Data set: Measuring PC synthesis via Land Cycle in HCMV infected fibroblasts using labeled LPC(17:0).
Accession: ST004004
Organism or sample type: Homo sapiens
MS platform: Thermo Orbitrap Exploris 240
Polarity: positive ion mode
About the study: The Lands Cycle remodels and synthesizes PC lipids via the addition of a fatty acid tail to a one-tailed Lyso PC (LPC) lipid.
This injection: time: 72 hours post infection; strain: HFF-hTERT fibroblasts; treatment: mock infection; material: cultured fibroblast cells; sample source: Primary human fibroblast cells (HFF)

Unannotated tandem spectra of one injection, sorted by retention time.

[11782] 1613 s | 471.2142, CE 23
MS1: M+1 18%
strong (>30%): 471.214
weak (<5%): 59.956 182.050 228.963

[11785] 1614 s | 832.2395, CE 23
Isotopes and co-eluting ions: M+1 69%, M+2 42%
strong (>30%): 355.070
medium (5-30%): 202.089 221.085 239.096 281.051 299.063 341.018 359.028 415.036 429.092

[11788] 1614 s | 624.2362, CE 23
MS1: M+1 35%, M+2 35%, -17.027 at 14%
strong (>30%): 69.038 91.873 128.080 251.900 267.989 304.210 309.132 417.385

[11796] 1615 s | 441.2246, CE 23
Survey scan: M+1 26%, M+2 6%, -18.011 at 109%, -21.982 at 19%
strong (>30%): 441.224
weak (<5%): 133.067 228.970 306.030 380.365

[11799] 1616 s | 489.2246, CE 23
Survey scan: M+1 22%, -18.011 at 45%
strong (>30%): 489.225
weak (<5%): 113.911 198.974 202.089 343.206 400.985 418.995 444.828 449.007

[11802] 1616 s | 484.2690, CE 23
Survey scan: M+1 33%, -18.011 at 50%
strong (>30%): 484.274
medium (5-30%): 94.883 101.983 103.880 109.126 133.086 252.207

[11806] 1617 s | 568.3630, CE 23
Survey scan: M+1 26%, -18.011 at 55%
strong (>30%): 76.934 76.937 79.079 103.897 111.097 120.074 176.184 228.961 359.987 483.270

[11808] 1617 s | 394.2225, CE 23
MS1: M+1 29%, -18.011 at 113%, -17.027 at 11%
strong (>30%): 88.069 202.089 228.968 229.923

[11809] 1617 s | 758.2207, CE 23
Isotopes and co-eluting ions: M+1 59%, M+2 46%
strong (>30%): 281.050 299.062 355.070 359.029 415.036 429.088 503.107
medium (5-30%): 221.085 239.095 341.018

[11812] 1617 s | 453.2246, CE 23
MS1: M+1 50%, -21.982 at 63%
strong (>30%): 453.225
medium (5-30%): 57.031 438.666
weak (<5%): 85.905

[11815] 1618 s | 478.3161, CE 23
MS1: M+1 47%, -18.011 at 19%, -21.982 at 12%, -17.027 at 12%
strong (>30%): 68.778 81.171 86.574 87.794 90.554 112.207 147.963 209.807 263.622 382.368

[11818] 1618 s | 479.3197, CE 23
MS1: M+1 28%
strong (>30%): 80.877 94.003 114.908 158.175 160.148 222.066

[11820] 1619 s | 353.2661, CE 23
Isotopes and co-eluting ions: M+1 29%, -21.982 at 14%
strong (>30%): 353.266
weak (<5%): 92.926 123.075 228.959 228.971

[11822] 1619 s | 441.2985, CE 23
strong (>30%): 441.297
medium (5-30%): 69.914 80.061 81.063 137.872 176.065 396.404 411.106 430.212

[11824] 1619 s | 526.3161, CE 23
strong (>30%): 64.006 128.092 133.086 266.177 327.202 378.241 441.227 496.139

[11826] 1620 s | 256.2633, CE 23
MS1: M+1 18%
strong (>30%): 256.263

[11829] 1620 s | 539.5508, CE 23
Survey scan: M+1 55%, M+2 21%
strong (>30%): 59.222 60.806 61.415 74.316 84.412 85.058 111.506 137.416 138.459 260.001

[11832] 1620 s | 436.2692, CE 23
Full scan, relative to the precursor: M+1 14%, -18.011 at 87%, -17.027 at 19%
strong (>30%): 202.078
medium (5-30%): 132.104 159.954 168.805 228.965 279.298 427.502 432.918

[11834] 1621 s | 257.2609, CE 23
strong (>30%): 202.078

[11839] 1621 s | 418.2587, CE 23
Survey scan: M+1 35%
strong (>30%): 204.990 228.960 305.692 333.728 341.808

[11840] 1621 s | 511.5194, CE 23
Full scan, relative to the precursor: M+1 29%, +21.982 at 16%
strong (>30%): 83.070 102.882 161.022 161.143 212.252 220.949 438.811

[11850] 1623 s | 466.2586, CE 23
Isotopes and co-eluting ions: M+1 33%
strong (>30%): 155.876 253.292 395.301 416.873

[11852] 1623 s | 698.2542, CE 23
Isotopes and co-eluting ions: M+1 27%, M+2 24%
strong (>30%): 107.094 116.040 184.981 295.101 464.470 475.915

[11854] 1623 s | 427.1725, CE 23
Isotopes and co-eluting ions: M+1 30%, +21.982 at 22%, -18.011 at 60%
strong (>30%): 427.172
medium (5-30%): 55.896 83.998 414.951
weak (<5%): 119.123 374.297

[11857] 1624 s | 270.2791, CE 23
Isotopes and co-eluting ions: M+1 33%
strong (>30%): 270.279
medium (5-30%): 228.964
weak (<5%): 85.091 97.114 167.084

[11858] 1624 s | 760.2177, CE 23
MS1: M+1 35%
strong (>30%): 184.073
medium (5-30%): 225.044 256.823 299.062 301.059 357.069 417.036 430.089 505.106 506.107

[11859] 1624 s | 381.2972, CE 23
strong (>30%): 381.298
weak (<5%): 111.082 187.835 228.962 228.975 359.099

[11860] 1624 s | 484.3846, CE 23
strong (>30%): 71.887 110.931 133.086 153.192 181.206 202.089 228.966 247.172 458.688 465.115

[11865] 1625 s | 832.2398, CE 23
strong (>30%): 355.070
medium (5-30%): 99.873 221.084 239.096 281.051 295.105 299.062 415.039 429.088 503.105

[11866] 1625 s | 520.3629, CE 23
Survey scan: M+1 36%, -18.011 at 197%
strong (>30%): 68.459 72.080 102.580 154.709 182.925 213.083

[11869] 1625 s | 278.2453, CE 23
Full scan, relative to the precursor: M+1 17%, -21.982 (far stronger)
strong (>30%): 278.245
medium (5-30%): 55.101 61.563 66.493 78.236 79.204 114.767 129.184 228.967

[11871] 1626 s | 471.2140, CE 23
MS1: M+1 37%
strong (>30%): 471.214
medium (5-30%): 228.963
weak (<5%): 72.040 98.961 174.028 184.089 250.288 416.679

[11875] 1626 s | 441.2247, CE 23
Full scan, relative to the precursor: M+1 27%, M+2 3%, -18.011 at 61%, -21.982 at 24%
strong (>30%): 441.224
weak (<5%): 58.016 108.098 115.135 143.106 202.089 254.251 265.211 364.425 369.371

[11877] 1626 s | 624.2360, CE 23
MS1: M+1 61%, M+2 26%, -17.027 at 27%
strong (>30%): 79.967 104.106 124.168 128.115 144.056 202.089 228.961 228.973 240.824 465.058

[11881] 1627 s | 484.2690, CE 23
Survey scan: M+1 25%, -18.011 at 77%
strong (>30%): 484.275
medium (5-30%): 88.978 89.060 133.086 206.763 228.967 315.982 428.287

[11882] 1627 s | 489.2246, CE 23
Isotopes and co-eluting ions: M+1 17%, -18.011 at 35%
strong (>30%): 489.226
weak (<5%): 55.044 77.970 130.962 202.089 302.060 302.082 418.998 471.404 474.690

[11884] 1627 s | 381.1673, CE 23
strong (>30%): 381.167
weak (<5%): 53.066 104.979 110.938 145.857 202.066 282.699 342.762

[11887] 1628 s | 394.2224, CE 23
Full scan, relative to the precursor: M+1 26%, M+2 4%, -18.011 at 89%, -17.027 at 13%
strong (>30%): 99.902 104.071 121.165 174.191 212.956 235.219 275.756 285.000 331.239

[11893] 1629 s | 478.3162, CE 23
strong (>30%): 53.920 76.076 143.137 166.126 228.961 376.432 385.853

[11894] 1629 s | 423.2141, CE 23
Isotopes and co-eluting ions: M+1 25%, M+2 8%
strong (>30%): 423.214
weak (<5%): 143.858 228.963 403.173

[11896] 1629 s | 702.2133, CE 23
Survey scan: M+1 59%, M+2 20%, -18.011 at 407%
strong (>30%): 73.964 119.928 148.046 148.112 191.110 194.780 311.891 522.604

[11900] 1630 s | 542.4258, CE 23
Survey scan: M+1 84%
strong (>30%): 89.060 98.927 133.086 137.985 141.900 177.112 215.884 228.967 421.665 525.399

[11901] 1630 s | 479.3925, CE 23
strong (>30%): 202.089 219.110 228.968 277.916 292.869 351.070 418.688

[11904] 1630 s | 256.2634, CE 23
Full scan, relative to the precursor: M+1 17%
strong (>30%): 256.263

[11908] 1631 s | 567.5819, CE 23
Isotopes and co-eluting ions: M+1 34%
strong (>30%): 158.803 184.855 202.089 346.370 450.743 465.068

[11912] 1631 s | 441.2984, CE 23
strong (>30%): 441.297
medium (5-30%): 243.034 268.299 411.709
weak (<5%): 184.005 328.137

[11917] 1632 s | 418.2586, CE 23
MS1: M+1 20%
strong (>30%): 97.000 122.078 128.994 156.994 203.070 228.968 288.738 339.249 403.449

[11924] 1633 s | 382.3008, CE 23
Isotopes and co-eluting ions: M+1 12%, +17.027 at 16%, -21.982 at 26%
strong (>30%): 382.301
medium (5-30%): 228.972
weak (<5%): 120.146 228.960 231.766 259.885 313.829

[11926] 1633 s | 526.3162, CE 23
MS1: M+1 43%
strong (>30%): 79.919 121.934 160.158 167.130 309.224 327.202 408.747 422.353 459.911 482.490

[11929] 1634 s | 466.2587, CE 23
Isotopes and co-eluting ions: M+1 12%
strong (>30%): 57.065 82.058 99.038 202.089 228.967

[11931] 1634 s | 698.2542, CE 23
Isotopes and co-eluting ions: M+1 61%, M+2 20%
strong (>30%): 123.906 153.924 177.910 202.089 228.971 239.096 369.123 551.129

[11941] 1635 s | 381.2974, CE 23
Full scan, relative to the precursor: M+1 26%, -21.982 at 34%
strong (>30%): 381.298
medium (5-30%): 202.078
weak (<5%): 71.944 228.968

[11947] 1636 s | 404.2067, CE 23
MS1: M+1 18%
strong (>30%): 74.041 75.096 88.978 228.964 288.246

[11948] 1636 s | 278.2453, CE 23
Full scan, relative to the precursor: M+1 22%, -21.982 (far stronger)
strong (>30%): 202.078 228.970 278.245
medium (5-30%): 67.053 78.074 139.087 197.900 203.084 228.958

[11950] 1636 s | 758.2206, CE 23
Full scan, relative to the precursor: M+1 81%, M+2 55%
strong (>30%): 184.073 202.078
medium (5-30%): 203.083 281.052 299.063 301.060 303.773 359.030 430.089 431.086

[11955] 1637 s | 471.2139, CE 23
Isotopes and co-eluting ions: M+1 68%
strong (>30%): 471.214
medium (5-30%): 228.959 237.133 405.320
weak (<5%): 87.099 95.885 221.890 274.901 316.051

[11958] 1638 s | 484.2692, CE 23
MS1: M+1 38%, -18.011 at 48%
strong (>30%): 484.276
medium (5-30%): 63.892 72.942 82.956 89.060 177.113 186.028 228.969 353.734 356.758

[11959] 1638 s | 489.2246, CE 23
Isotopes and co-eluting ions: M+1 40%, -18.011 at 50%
strong (>30%): 489.226
medium (5-30%): 377.188 433.252
weak (<5%): 82.980 228.966 301.176 418.996

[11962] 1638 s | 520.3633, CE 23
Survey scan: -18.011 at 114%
strong (>30%): 55.154 59.281 69.849 100.689 161.477 171.304 304.726 331.550 366.046

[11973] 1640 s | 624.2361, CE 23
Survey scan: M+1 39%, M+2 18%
strong (>30%): 180.147 202.089 202.877 228.960 290.936 352.809 442.977 453.154 488.414 498.791

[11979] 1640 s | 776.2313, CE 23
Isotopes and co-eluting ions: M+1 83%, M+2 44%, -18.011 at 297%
strong (>30%): 184.074 202.089 223.064 228.964 355.071 429.090 591.534
medium (5-30%): 371.102 388.034 467.033

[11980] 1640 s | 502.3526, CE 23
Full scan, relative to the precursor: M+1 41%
strong (>30%): 67.045 111.006 202.066 202.089 240.026 281.051 289.933 299.062 317.664 415.036

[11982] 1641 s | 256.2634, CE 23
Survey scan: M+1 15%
strong (>30%): 256.263

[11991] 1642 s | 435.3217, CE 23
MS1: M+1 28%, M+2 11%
strong (>30%): 50.994 64.052 99.926 171.839 228.967

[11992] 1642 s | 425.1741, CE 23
strong (>30%): 425.175
medium (5-30%): 56.085 104.853 155.144 228.964 276.285 344.851 347.273 407.163

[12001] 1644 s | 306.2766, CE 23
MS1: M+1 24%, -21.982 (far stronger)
strong (>30%): 306.277
medium (5-30%): 79.999 88.978 202.089 228.966

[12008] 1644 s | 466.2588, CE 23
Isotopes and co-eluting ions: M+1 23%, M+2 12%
strong (>30%): 55.983 176.972 228.968 432.696 463.338

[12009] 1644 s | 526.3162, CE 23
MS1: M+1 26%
strong (>30%): 59.973 74.979 75.992 87.981 89.060 136.179 228.967 327.200 441.225

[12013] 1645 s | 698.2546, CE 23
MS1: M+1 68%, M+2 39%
strong (>30%): 88.978 97.983 221.084 228.960 228.972 283.768 295.104 369.122

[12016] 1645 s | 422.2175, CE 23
strong (>30%): 98.920 142.830 193.866 202.089 203.070 350.735 387.281 413.986

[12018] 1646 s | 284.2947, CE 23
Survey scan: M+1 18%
strong (>30%): 284.295

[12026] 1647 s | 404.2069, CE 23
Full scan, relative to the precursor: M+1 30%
strong (>30%): 65.909 78.895 82.114 152.107 202.089 222.215 389.905

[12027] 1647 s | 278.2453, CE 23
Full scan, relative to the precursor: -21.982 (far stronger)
strong (>30%): 149.024 228.972 278.245
medium (5-30%): 62.092 92.067 202.089 228.958

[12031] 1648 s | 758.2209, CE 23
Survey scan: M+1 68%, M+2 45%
strong (>30%): 281.051 299.062 355.070 359.029 415.036 429.089 503.108
medium (5-30%): 149.045 184.074 239.095

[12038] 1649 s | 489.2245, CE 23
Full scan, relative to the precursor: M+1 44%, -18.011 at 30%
strong (>30%): 489.225
medium (5-30%): 377.187 433.250
weak (<5%): 72.051 140.856 150.105 228.971 287.171 293.123 322.953

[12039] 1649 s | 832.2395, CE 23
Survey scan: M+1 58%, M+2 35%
strong (>30%): 355.070
medium (5-30%): 107.967 221.085 228.959 239.096 281.052 299.062 415.037 429.090 556.692

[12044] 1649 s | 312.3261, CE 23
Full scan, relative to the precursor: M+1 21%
strong (>30%): 312.326
weak (<5%): 60.059 102.971 111.936 115.021 227.790 228.965

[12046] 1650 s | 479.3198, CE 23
strong (>30%): 103.954 110.114 274.936 393.340 410.465

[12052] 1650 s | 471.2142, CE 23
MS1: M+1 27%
strong (>30%): 471.214
medium (5-30%): 202.078
weak (<5%): 79.956 80.114 294.270 295.245 405.322 413.062 448.210

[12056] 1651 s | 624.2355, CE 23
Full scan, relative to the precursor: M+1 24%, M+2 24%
strong (>30%): 77.984 88.126 146.031 154.021 182.886 228.969 244.761 365.084 462.315 603.537

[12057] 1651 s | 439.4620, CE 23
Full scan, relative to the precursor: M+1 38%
strong (>30%): 202.078
medium (5-30%): 94.107 203.082 210.799 228.959 228.973 278.008 389.168

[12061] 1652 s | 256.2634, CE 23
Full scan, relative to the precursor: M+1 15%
strong (>30%): 256.263
weak (<5%): 202.078

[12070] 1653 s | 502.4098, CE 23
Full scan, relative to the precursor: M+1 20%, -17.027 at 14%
strong (>30%): 84.988 118.876 167.056 180.133 281.050 299.062 374.231 415.039

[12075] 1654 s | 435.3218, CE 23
strong (>30%): 68.051 73.030 131.032 166.062 228.960 228.974 293.149 379.195

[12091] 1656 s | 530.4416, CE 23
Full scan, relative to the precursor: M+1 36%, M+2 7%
strong (>30%): 60.728 62.597 67.697 228.963 273.379 317.317 373.143

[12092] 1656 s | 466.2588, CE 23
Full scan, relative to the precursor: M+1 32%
strong (>30%): 52.989 70.953 98.935 141.990 219.953 228.967 230.210 329.334 334.804 398.041

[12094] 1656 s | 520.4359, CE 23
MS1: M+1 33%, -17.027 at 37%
strong (>30%): 62.920 78.031 90.977 100.964 107.983 233.773 236.290 287.186 310.740 357.919

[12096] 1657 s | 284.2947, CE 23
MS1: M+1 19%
strong (>30%): 284.294

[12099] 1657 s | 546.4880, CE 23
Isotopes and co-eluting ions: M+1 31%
strong (>30%): 546.488
medium (5-30%): 228.967
weak (<5%): 88.978 97.095 233.297 347.136 447.783

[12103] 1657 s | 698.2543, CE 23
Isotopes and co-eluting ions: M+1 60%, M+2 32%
strong (>30%): 111.921 112.013 175.050 202.089 202.139 221.084 295.103 445.934 478.146 633.796

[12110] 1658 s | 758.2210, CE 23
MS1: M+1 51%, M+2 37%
strong (>30%): 281.051 299.062 355.069 359.028 415.037 429.088 503.107
medium (5-30%): 149.045 221.085 239.095

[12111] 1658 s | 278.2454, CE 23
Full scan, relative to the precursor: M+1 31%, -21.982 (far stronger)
strong (>30%): 278.245
medium (5-30%): 128.115 172.991 177.039 202.089 228.969 263.043

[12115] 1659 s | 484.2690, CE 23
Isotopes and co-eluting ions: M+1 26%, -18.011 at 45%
strong (>30%): 484.275
medium (5-30%): 59.045 126.024 133.086 170.160 177.887 202.089 209.923 467.360 481.412

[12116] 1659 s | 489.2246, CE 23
strong (>30%): 489.225
medium (5-30%): 377.187 433.250
weak (<5%): 228.968 268.721 321.126 365.750 400.984 418.995 471.407

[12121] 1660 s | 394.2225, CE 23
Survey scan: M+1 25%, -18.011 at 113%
strong (>30%): 115.096 167.153 228.962 304.757

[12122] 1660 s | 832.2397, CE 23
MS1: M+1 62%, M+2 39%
strong (>30%): 355.070
medium (5-30%): 221.085 228.967 239.095 281.051 299.061 415.038 429.090 503.106 812.963

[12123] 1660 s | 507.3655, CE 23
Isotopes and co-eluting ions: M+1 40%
strong (>30%): 507.365
weak (<5%): 157.939 228.966 275.767 331.166

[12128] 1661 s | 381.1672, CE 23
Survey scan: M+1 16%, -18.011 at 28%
strong (>30%): 381.167
weak (<5%): 262.978 283.846

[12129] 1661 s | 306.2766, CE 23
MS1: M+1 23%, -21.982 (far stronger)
strong (>30%): 306.276
medium (5-30%): 54.057 88.978 159.135 186.025 290.689

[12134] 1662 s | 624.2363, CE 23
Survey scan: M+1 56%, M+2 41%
strong (>30%): 132.139 193.869 228.962 334.928 350.797 394.735 470.752 521.609
